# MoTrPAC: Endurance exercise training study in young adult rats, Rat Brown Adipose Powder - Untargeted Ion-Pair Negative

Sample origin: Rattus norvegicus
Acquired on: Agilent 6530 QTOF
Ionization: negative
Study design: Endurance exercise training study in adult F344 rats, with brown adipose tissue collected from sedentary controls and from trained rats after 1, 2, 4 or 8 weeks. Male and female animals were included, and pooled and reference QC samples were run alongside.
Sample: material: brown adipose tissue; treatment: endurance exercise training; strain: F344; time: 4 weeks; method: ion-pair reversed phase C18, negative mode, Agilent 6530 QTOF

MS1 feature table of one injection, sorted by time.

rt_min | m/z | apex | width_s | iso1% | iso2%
6.70 | 850.969 | 3.9e3 | 4 | - | -
6.70 | 478.947 | 3.9e3 | 5 | - | -
6.70 | 647.014 | 3.8e3 | 5 | - | -
6.70 | 401.025 | 3.8e3 | 17 | - | -
6.70 | 231.028 | 3.1e3 | 6 | - | -
6.70 | 834.993 | 3.1e3 | 5 | - | -
6.70 | 713.048 | 2.9e3 | 5 | - | -
6.70 | 560.951 | 2.5e3 | 6 | - | -
6.70 | 678.959 | 2.3e3 | 6 | - | -
6.70 | 366.951 | 2.3e3 | 25 | - | -
6.72 | 268.978 | 9.8e3 | 13 | - | -
6.72 | 819.027 | 8.8e3 | 5 | 15 | -
6.72 | 403.041 | 6.4e3 | 5 | - | -
6.72 | 656.974 | 6.2e3 | 12 | 24 | 17
6.72 | 574.964 | 6.1e3 | 10 | - | -
6.72 | 420.922 | 4.4e3 | 10 | - | -
6.72 | 380.978 | 4.1e3 | 7 | - | -
6.72 | 437.056 | 3.7e3 | 8 | - | -
6.72 | 844.955 | 3.3e3 | 10 | - | -
6.72 | 813.013 | 3.2e3 | 6 | - | -
6.72 | 1007.008 | 3.2e3 | 6 | 49 | -
6.72 | 641.001 | 3.0e3 | 5 | - | -
6.72 | 570.282 | 2.5e3 | 8 | - | -
6.72 | 534.187 | 2.4e3 | 8 | - | -
6.73 | 991.040 | 1.1e4 | 7 | 28 | 19
6.73 | 366.006 | 7.6e3 | 11 | - | -
6.73 | 1179.018 | 6.9e3 | 5 | 44 | -
6.73 | 1016.969 | 6.0e3 | 8 | 35 | -
6.73 | 1185.035 | 5.0e3 | 9 | 37 | -
6.73 | 985.023 | 4.7e3 | 6 | - | -
6.73 | 367.006 | 4.1e3 | 10 | - | -
6.73 | 466.902 | 2.9e3 | 5 | - | -
6.75 | 250.973 | 8.6e3 | 7 | - | -
6.75 | 828.988 | 7.9e3 | 8 | 25 | 25
6.75 | 470.900 | 7.2e3 | 7 | - | -
6.75 | 1083.986 | 6.1e3 | 5 | - | -
6.75 | 994.985 | 6.1e3 | 7 | - | -
6.75 | 1130.960 | 5.6e3 | 7 | 28 | 43
6.75 | 400.936 | 5.5e3 | 9 | - | -
6.75 | 881.039 | 4.6e3 | 5 | - | -
